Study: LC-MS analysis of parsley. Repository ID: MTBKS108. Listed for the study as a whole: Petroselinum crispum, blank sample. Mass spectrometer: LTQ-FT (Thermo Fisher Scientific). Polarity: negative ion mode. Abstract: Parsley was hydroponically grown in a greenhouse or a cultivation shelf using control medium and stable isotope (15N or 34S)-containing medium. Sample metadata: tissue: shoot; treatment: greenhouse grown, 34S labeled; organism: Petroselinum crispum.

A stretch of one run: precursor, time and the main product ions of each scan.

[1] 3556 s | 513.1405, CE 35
163.0452 / 0.468
186.9637 / 0.026
211.1384 / 0.028
307.0579 / 0.026
325.1785 / 0.071
349.0850 / 1.000
367.1854 / 0.242
409.2045 / 0.151
469.1241 / 0.496

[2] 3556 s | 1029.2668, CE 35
985.1694 / 1.000

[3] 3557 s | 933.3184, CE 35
355.1520 / 0.033
389.2719 / 0.031
397.2751 / 0.049
415.2240 / 0.078
623.1718 / 0.036
739.3372 / 0.046
757.3571 / 1.000
771.3720 / 0.043
799.1336 / 0.565
889.3389 / 0.090

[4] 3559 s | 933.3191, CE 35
389.3118 / 0.027
397.2412 / 0.050
415.1875 / 0.075
623.3418 / 0.055
739.3616 / 0.056
757.2745 / 1.000
771.4035 / 0.034
799.1513 / 0.520
809.3071 / 0.030
889.3539 / 0.079

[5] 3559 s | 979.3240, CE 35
298.9985 / 0.205
545.2429 / 0.530
815.4290 / 0.207
899.2968 / 0.196
919.4533 / 0.178
937.4120 / 0.394
941.0910 / 0.169
947.3279 / 0.271
961.2979 / 1.000
962.4190 / 0.157

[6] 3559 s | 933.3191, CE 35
415.2014 / 0.037
416.3277 / 0.056
624.2470 / 0.050
740.4084 / 0.061
757.3190 / 0.273
758.3016 / 1.000
772.3799 / 0.052
799.1253 / 0.138
800.2013 / 0.493
890.1697 / 0.104

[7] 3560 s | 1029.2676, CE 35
943.7896 / 0.020
985.0209 / 0.084
986.1447 / 1.000

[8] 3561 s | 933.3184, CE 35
389.1961 / 0.026
397.1841 / 0.051
415.2301 / 0.081
623.2021 / 0.044
739.3856 / 0.055
757.3819 / 1.000
771.2960 / 0.043
799.2547 / 0.485
809.2608 / 0.028
889.2859 / 0.093

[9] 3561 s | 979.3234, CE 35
545.3567 / 0.738
587.0922 / 0.593
593.7748 / 0.351
637.2709 / 0.784
893.7852 / 0.459
897.5292 / 0.399
935.3276 / 0.331
948.7629 / 0.782
951.3545 / 0.492
961.1086 / 1.000

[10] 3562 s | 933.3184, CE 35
415.1870 / 0.077
416.3330 / 0.046
623.3016 / 0.043
740.2786 / 0.072
757.4997 / 0.483
758.4342 / 1.000
772.3181 / 0.054
799.1837 / 0.208
800.2326 / 0.609
890.2231 / 0.121

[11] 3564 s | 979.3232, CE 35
503.2750 / 0.259
545.0992 / 0.482
728.5029 / 0.262
831.3989 / 0.331
836.5178 / 0.341
929.4229 / 0.261
935.2646 / 0.290
947.1446 / 0.625
949.1055 / 1.000
961.5209 / 0.319

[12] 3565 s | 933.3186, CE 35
415.1584 / 0.048
416.2280 / 0.077
624.1525 / 0.046
740.2269 / 0.060
757.4280 / 0.546
758.3524 / 1.000
772.2754 / 0.050
799.3101 / 0.217
800.2641 / 0.584
890.3240 / 0.134

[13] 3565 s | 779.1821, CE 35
545.2077 / 0.274
559.3366 / 0.263
638.4319 / 0.198
639.6330 / 0.230
693.2883 / 0.295
717.2125 / 0.182
734.0812 / 0.268
735.1613 / 1.000
760.3098 / 0.430
761.3760 / 0.280

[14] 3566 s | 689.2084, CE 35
527.2470 / 0.037
545.2593 / 0.160
587.2853 / 0.795
605.2121 / 0.023
629.2285 / 0.131
647.1981 / 1.000

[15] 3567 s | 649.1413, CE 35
269.0026 / 0.035
546.1436 / 0.105
547.1191 / 0.060
605.1054 / 1.000
605.8181 / 0.029
613.1656 / 0.025
631.1364 / 0.072

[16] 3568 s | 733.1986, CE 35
587.3210 / 0.141
642.5422 / 0.177
647.3026 / 0.267
672.4536 / 0.267
673.2811 / 0.152
687.1895 / 0.253
689.0137 / 1.000
713.2599 / 0.130
714.6801 / 0.264
715.4897 / 0.228

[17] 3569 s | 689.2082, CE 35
527.3489 / 0.033
545.2492 / 0.149
587.1942 / 0.773
629.2331 / 0.117
647.2230 / 1.000

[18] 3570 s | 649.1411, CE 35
545.6202 / 0.044
546.4058 / 0.086
547.3403 / 0.031
588.2632 / 0.023
589.3471 / 0.023
603.6964 / 0.023
605.2327 / 1.000
629.9931 / 0.030
630.7888 / 0.048
631.4494 / 0.033

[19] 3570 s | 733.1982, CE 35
642.6071 / 0.197
645.4304 / 0.157
647.1995 / 0.129
671.5357 / 0.137
673.0622 / 0.213
674.5477 / 0.077
689.1484 / 1.000
714.5290 / 0.184
715.5395 / 0.290
717.0320 / 0.095

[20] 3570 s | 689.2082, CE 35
527.2021 / 0.029
545.2502 / 0.105
546.1922 / 0.045
587.2258 / 0.695
588.3069 / 0.200
605.2507 / 0.022
629.2007 / 0.103
630.2303 / 0.040
647.1959 / 1.000
648.2927 / 0.252

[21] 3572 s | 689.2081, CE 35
527.1901 / 0.036
545.2319 / 0.156
587.1781 / 0.789
629.2726 / 0.117
647.3292 / 1.000

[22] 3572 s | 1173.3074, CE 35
965.1189 / 0.030
1129.1270 / 1.000

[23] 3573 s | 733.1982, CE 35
517.1696 / 0.186
529.2665 / 0.193
584.4990 / 0.265
647.5021 / 0.372
672.4441 / 0.273
687.1400 / 0.419
688.5514 / 0.269
689.2032 / 1.000
714.2839 / 0.217
715.6006 / 0.407

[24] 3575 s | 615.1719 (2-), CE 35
307.2055 / 0.137
325.1321 / 0.074
427.2254 / 0.255
451.2103 / 0.084
469.1778 / 0.447
471.1497 / 1.000
509.2834 / 0.070
513.2036 / 0.182
542.2255 / 0.078
553.3224 / 0.132

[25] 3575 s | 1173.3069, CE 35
1087.2688 / 0.028
1129.1660 / 1.000

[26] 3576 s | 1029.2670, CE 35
291.1637 / 0.026
292.1121 / 0.026
325.2265 / 0.035
659.3386 / 0.023
660.2127 / 0.025
703.0905 / 0.023
865.4021 / 0.028
985.3235 / 0.308
986.1611 / 1.000
1011.7386 / 0.038

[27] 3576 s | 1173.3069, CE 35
1087.9550 / 0.033
1130.0986 / 1.000

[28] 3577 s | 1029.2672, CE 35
291.1001 / 0.043
702.8844 / 0.030
985.1875 / 1.000

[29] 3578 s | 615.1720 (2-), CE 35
307.2172 / 0.098
427.2338 / 0.312
451.0558 / 0.128
469.2517 / 0.679
471.1630 / 1.000
513.2355 / 0.187
542.2346 / 0.167
543.2319 / 0.121
553.3430 / 0.164
761.1453 / 0.200

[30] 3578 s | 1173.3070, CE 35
1087.0737 / 0.030
1129.2072 / 1.000
